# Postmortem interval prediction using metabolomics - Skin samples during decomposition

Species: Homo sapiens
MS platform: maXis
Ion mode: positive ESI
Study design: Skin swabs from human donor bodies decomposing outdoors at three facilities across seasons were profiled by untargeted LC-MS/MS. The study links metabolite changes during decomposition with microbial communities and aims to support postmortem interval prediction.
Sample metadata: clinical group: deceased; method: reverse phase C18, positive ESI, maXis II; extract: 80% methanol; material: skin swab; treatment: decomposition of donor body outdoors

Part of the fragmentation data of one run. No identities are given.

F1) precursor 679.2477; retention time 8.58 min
+++ (above 30% of base peak): 337.1106, 365.1354, 677.4623 | ++ (10-30%): 338.1114 | + (below 10%): 187.1491, 191.0659, 198.1230, 206.1335, 211.0715, 223.1354, 227.1315, 230.1553, 309.2589, 337.0540, 338.0034, 339.1093, 365.0377, 366.1410, 367.1241, 381.2177, 398.2285, 399.2181, 422.1964, 505.3481, 507.3941, 525.3449, 562.3564, 676.4830

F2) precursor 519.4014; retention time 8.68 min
+++ (above 30% of base peak): 517.3407, 519.4091 | ++ (10-30%): 137.0482, 169.0875, 173.0880, 175.1098, 182.0957, 183.1689, 192.1692, 216.0152, 222.1779, 235.1680, 237.1432, 238.1727, 261.1425, 263.1376, 263.1708, 296.1616, 319.2292, 327.2151, 335.2973, 377.2724, 419.2073, 461.3577, 468.3773, 479.1284, 503.4076, 517.3835

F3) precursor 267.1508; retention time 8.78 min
+++ (above 30% of base peak): 138.0223, 231.1341, 249.1288, 265.1539

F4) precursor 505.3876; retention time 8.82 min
+++ (above 30% of base peak): 505.3891 | ++ (10-30%): 131.0900, 181.1208, 194.1419, 444.4002 | + (below 10%): 239.7304, 261.1048, 263.1313, 282.2473, 291.2633, 335.2529, 350.2932, 446.3333, 468.3849, 485.3761, 486.2693, 500.4224, 501.9456, 503.2693, 503.3657

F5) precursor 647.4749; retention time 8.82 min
+++ (above 30% of base peak): 337.1068 | ++ (10-30%): 93.0646, 105.0605, 207.1444, 293.1307, 335.1862, 493.3401, 599.4124, 628.4484, 645.4777, 645.5378 | + (below 10%): 123.0291, 175.1341, 241.2003, 321.2363, 365.2232, 377.3272, 381.2857, 392.2603, 429.3083, 492.3305, 519.3685, 545.3672, 567.4654, 631.4880, 633.5168, 645.2877, 645.3975

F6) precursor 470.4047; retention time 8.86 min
+++ (above 30% of base peak): 429.3774, 430.3618 | ++ (10-30%): 93.0720, 97.0976, 143.0801, 149.1214, 175.0994, 175.1436, 189.1198, 219.2138, 225.1643, 245.2498, 257.1277, 257.1959, 271.2161, 281.1997, 283.1780, 297.2148, 355.3124, 411.3390, 413.2238, 429.4531, 430.3900, 447.3885, 449.3494, 468.2310, 468.3469, 468.3837

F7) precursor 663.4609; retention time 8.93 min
+++ (above 30% of base peak): 327.0721, 365.1258, 383.1477, 384.1412, 439.2015, 495.2715, 551.3240, 607.3931, 661.4720 | ++ (10-30%): 106.0710, 125.0951, 127.0799, 165.0804, 251.0456, 381.2694, 483.3221, 493.4090, 496.2376, 496.2798, 497.2755, 552.3348, 607.3249, 607.3629, 608.3404, 608.3965, 644.4169, 660.6298, 661.3787

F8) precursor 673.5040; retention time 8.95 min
+++ (above 30% of base peak): 673.4957 | ++ (10-30%): 335.2142, 671.3979 | + (below 10%): 133.0651, 199.1186, 203.1427, 257.2065, 265.2244, 270.1630, 282.2805, 305.1624, 307.2645, 314.2597, 317.1669, 331.1224, 378.3300, 381.3023, 387.2238, 416.2027, 417.2256, 419.3245, 420.2178, 467.3614, 479.3685, 503.3498, 587.4753, 617.4830, 671.4430

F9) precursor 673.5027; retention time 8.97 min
+++ (above 30% of base peak): 671.4949 | ++ (10-30%): 112.0808, 125.0943, 153.0944, 174.1449, 209.0764, 227.1116, 237.1735, 249.1064, 264.2570, 282.2726, 321.2358, 329.2487, 335.2288, 339.2386, 339.2675, 390.2197, 391.2452, 403.2025, 429.3758, 507.4525, 559.4134, 635.5024, 652.6316, 657.5233, 670.4749, 670.6752, 671.4362

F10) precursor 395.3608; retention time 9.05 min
+++ (above 30% of base peak): 125.1358, 152.0968, 173.1285, 177.1072, 199.1302, 201.1539, 215.1873, 253.1314, 283.1584, 337.1097, 338.1179, 364.3206, 377.3002 | ++ (10-30%): 129.1285, 297.2924, 318.0270, 377.3396

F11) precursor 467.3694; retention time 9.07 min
+++ (above 30% of base peak): 467.3626 | ++ (10-30%): 161.1247, 185.1411, 214.1827, 283.1808, 311.2363, 419.3534, 421.3031, 423.2524, 465.3161, 465.3826, 465.4688 | + (below 10%): 465.2522

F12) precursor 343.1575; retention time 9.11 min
+++ (above 30% of base peak): 105.0357, 163.0735 | ++ (10-30%): 165.0876, 165.9203, 282.2521, 341.0700, 341.2672, 341.3682 | + (below 10%): 164.1033, 188.0874, 263.9315

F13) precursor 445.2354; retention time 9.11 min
+++ (above 30% of base peak): 443.3311, 443.3610, 445.2379 | ++ (10-30%): 137.0597, 167.0675, 176.1470, 186.1485, 201.0718, 259.0315, 261.0461, 269.1195, 339.3011, 345.0843, 346.3159, 389.1718, 407.4391, 443.1331, 443.2080, 443.2571 | + (below 10%): 80.9739, 286.3350, 320.1443, 389.0236

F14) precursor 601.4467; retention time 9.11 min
+++ (above 30% of base peak): 317.1729, 601.4484 | ++ (10-30%): 318.1762, 599.4353, 599.4703 | + (below 10%): 121.1016, 133.0917, 169.0305, 215.1055, 227.1886, 255.1294, 277.1683, 291.0704, 298.2461, 307.1826, 307.3003, 311.2018, 313.2630, 317.0847, 319.1677, 346.3065, 365.1252, 366.1355, 411.3985, 413.3762, 425.3847, 433.2438, 599.2465

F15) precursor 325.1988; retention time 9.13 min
+++ (above 30% of base peak): 325.1958 | ++ (10-30%): 177.1552, 251.2777, 269.1440, 273.1817, 284.1145 | + (below 10%): 124.1154, 241.0712, 247.1709, 275.0405, 284.3036

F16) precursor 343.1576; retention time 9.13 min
+++ (above 30% of base peak): 163.0749 | ++ (10-30%): 105.0246, 163.0408, 164.0512, 164.0747, 225.0409, 341.3678 | + (below 10%): 118.0870, 181.0341, 283.1114, 326.2275, 341.0587, 341.2488

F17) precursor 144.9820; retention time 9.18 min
+++ (above 30% of base peak): 121.9643, 144.9807 | ++ (10-30%): 100.0577, 131.9619

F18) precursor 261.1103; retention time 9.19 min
+++ (above 30% of base peak): 261.1137 | + (below 10%): 209.8518

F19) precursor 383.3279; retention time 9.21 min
+++ (above 30% of base peak): 111.1184, 383.3298 | ++ (10-30%): 100.1176, 163.1143, 175.1144, 245.1910, 247.2486, 273.0693, 358.3041, 381.2118, 381.2404, 381.3327, 381.3594 | + (below 10%): 112.1414

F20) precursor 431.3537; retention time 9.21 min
+++ (above 30% of base peak): 167.0708, 431.3524 | ++ (10-30%): 151.0717, 165.0809, 168.0755, 173.1333, 429.3719 | + (below 10%): 124.1099, 127.0395, 175.0755, 176.1026, 179.0712, 181.0778, 189.0860, 193.0564, 193.0874, 207.1033, 217.1104, 221.1005, 225.1592, 239.2198, 249.1371, 292.1750, 292.3114, 333.2447, 365.1426, 403.3304, 411.3477

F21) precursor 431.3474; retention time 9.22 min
+++ (above 30% of base peak): 122.1085, 163.0741, 167.0737, 167.9387, 168.0742, 177.0817, 179.0701, 193.0912, 194.9960, 195.0981, 245.1978, 287.1785, 301.2830, 365.1396, 429.2919, 429.3694 | ++ (10-30%): 221.1212, 239.1507, 397.9983 | + (below 10%): 299.3121

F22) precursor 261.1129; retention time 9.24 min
+++ (above 30% of base peak): 146.0681, 185.2116, 198.9067, 227.1556

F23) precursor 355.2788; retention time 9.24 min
+++ (above 30% of base peak): 355.2840 | ++ (10-30%): 95.0825, 277.1826, 353.1812 | + (below 10%): 245.2271, 275.1467, 311.1790, 336.2831, 349.6939, 353.0523, 353.2565

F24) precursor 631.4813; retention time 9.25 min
+++ (above 30% of base peak): 97.0990, 232.2119, 290.2703, 319.1567, 629.4446, 629.4890 | ++ (10-30%): 177.1277, 207.1216, 221.1247, 223.1101, 229.1962, 251.2309, 262.2231, 300.2654, 313.2824, 319.1990, 339.2900, 341.9052, 348.1733, 373.2603, 377.2659, 447.2542, 455.3585, 501.3928, 506.3417, 592.9702, 614.4864, 629.3610

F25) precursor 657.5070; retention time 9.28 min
+++ (above 30% of base peak): 655.4916, 657.5001 | + (below 10%): 113.0600, 167.1571, 183.1017, 193.1610, 211.2493, 215.1353, 219.0982, 245.0392, 245.1245, 245.1473, 257.2194, 308.2664, 319.2185, 325.1954, 330.2465, 337.0768, 339.2765, 375.2447, 411.3606, 505.3344, 562.8003, 637.4836, 639.4728, 641.5079, 654.5053, 655.2209

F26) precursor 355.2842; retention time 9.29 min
+++ (above 30% of base peak): 129.9407, 222.1479, 223.0823, 279.2461

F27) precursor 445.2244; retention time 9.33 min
+++ (above 30% of base peak): 147.1045, 231.1194, 275.1971, 373.1920, 387.2365, 389.1039, 390.1817, 442.3384, 443.2509, 443.3212 | ++ (10-30%): 107.9657, 121.0976, 227.2094, 231.1695, 241.1794, 300.1925, 312.8773, 315.0942, 362.1992, 389.1729, 429.1628 | + (below 10%): 344.1783

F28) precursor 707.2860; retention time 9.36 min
+++ (above 30% of base peak): 365.1360 | ++ (10-30%): 365.0714, 366.1355 | + (below 10%): 139.1111, 207.1319, 217.1247, 227.1909, 227.2106, 233.1806, 251.1270, 255.1624, 265.1581, 266.1629, 277.2137, 295.2608, 314.2719, 316.9677, 339.2969, 366.0855, 367.1282, 396.0492, 410.3922, 429.3036, 576.5117, 672.6103, 703.4767, 704.6519, 705.6073

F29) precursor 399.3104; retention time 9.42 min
+++ (above 30% of base peak): 399.3046 | ++ (10-30%): 201.0363 | + (below 10%): 163.1501, 261.2597, 294.0200, 361.2129, 379.3073, 383.3660, 383.3916, 397.2086, 397.3253

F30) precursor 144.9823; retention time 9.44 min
+++ (above 30% of base peak): 121.9632, 144.9803 | ++ (10-30%): 103.9557, 121.9482, 121.9819, 132.9700 | + (below 10%): 122.9693

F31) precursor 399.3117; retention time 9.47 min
+++ (above 30% of base peak): 397.3141, 397.3488, 399.3072 | ++ (10-30%): 282.1591, 339.0965, 397.1669 | + (below 10%): 386.7907

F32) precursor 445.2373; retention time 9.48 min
+++ (above 30% of base peak): 235.1139, 259.0369, 307.2227, 389.1613, 443.2431, 443.3150, 443.3420 | ++ (10-30%): 109.1061, 116.9466, 258.1926, 258.8624, 266.8179, 315.0885, 318.3347, 355.2209, 385.2622, 407.2794, 439.8858 | + (below 10%): 298.1643

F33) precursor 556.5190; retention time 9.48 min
+++ (above 30% of base peak): 264.2648, 265.2733, 282.2866, 536.5031, 537.5103 | ++ (10-30%): 91.0565, 237.2223, 252.2297, 252.2745, 263.2360, 264.2328, 280.2289, 281.2523, 299.2537, 300.2854, 507.4380, 507.4915, 518.4961, 520.5233, 536.4556, 541.2742 | + (below 10%): 165.1321, 167.1314, 179.1342, 250.2538, 255.2349, 282.1544, 292.2387

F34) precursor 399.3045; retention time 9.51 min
+++ (above 30% of base peak): 90.9351, 131.0840, 205.1940, 233.0829, 253.1886, 299.1633, 315.2860, 337.1060, 338.1565, 347.8880, 380.1958, 397.3087, 397.3506

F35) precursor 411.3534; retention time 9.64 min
+++ (above 30% of base peak): 411.3534 | ++ (10-30%): 107.0850, 161.0987, 276.2615 | + (below 10%): 114.0858, 121.0913, 178.1739, 185.1387, 197.1283, 223.2541, 228.2014, 254.8287, 330.7313, 364.6932, 393.2364, 395.3203, 397.1299

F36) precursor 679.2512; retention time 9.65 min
+++ (above 30% of base peak): 337.1019, 365.1369 | ++ (10-30%): 366.1394 | + (below 10%): 189.1575, 229.1463, 243.1133, 291.8490, 335.1859, 338.1009, 365.0457, 365.2680, 367.0599, 368.1379, 372.1738, 677.4783

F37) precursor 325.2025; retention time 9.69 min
+++ (above 30% of base peak): 261.8914, 269.1411, 281.0401, 302.9371, 323.1470

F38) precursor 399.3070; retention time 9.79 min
+++ (above 30% of base peak): 399.3095 | ++ (10-30%): 149.0936, 221.1546, 284.8186, 299.1447, 337.1025, 397.3054 | + (below 10%): 98.0972, 167.0320, 266.9637, 338.3172, 352.9030, 382.4132

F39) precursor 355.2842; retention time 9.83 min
+++ (above 30% of base peak): 355.2829 | ++ (10-30%): 353.1906, 353.2586 | + (below 10%): 118.9092, 232.0110, 246.2654

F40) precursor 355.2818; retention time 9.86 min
+++ (above 30% of base peak): 355.2838 | ++ (10-30%): 222.0306, 233.0960, 353.1671 | + (below 10%): 338.2852, 351.8558, 353.2021

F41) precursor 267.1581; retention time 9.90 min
+++ (above 30% of base peak): 135.1214, 265.1439

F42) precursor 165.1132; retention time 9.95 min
+++ (above 30% of base peak): 120.9846, 124.0744, 141.9670, 142.9580, 143.9935, 148.0869, 149.0929, 162.0105 | ++ (10-30%): 127.0077, 147.0424

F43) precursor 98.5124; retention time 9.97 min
+++ (above 30% of base peak): 87.0009, 98.5139 | ++ (10-30%): 96.5038 | + (below 10%): 97.0089
